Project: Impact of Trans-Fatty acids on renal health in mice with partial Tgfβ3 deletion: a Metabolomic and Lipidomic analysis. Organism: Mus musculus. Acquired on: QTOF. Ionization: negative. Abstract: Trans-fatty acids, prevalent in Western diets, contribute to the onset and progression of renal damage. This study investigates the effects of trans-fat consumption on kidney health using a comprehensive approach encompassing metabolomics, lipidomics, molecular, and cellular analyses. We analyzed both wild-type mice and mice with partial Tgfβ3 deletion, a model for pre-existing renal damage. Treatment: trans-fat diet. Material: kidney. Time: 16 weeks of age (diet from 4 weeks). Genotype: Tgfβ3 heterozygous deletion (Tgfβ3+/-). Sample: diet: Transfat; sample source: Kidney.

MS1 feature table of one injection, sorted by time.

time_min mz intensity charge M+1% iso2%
22.41 188.942 9.6e2 - - -
22.41 229.916 8.6e2 - - -
22.43 654.979 1.3e3 - - -
22.43 796.741 1.2e3 - - -
22.44 840.954 1.9e3 - - -
22.44 95.953 1.1e3 - - -
22.44 163.978 1.0e3 - - -
22.44 297.901 1.0e3 - - -
22.46 610.974 1.3e3 - - -
22.46 291.885 1.0e3 - - -
22.46 604.983 9.4e2 - - -
22.48 478.975 1.7e3 - - -
22.48 303.912 1.1e3 - - -
22.48 540.973 1.1e3 - - -
22.48 217.952 9.6e2 - - -
22.49 170.988 2.3e3 - - -
22.49 1065.992 9.3e2 - - -
22.51 104.996 1.5e3 - - -
22.51 510.981 1.4e3 - - -
22.51 157.932 1.2e3 - - -
22.53 254.987 1.6e3 - - -
22.53 117.935 1.0e3 - - -
22.53 310.993 8.8e2 - - -
22.53 340.204 8.7e2 - - -
22.54 135.911 1.5e3 - - -
22.54 260.997 9.8e2 - - -
22.56 590.970 1.0e3 - - -
22.56 96.939 8.7e2 - - -
22.56 760.963 8.6e2 - - -
22.58 646.972 1.3e3 - - -
22.58 224.998 1.1e3 - - -
22.58 250.144 8.9e2 - - -
22.58 233.945 8.7e2 - - -
22.59 94.995 2.1e3 - - -
22.59 174.997 1.5e3 - - -
22.59 178.977 1.2e3 - - -
22.59 660.971 1.1e3 - - -
22.59 644.851 9.5e2 - - -
22.59 128.997 9.3e2 - - -
22.59 131.969 9.0e2 - - -
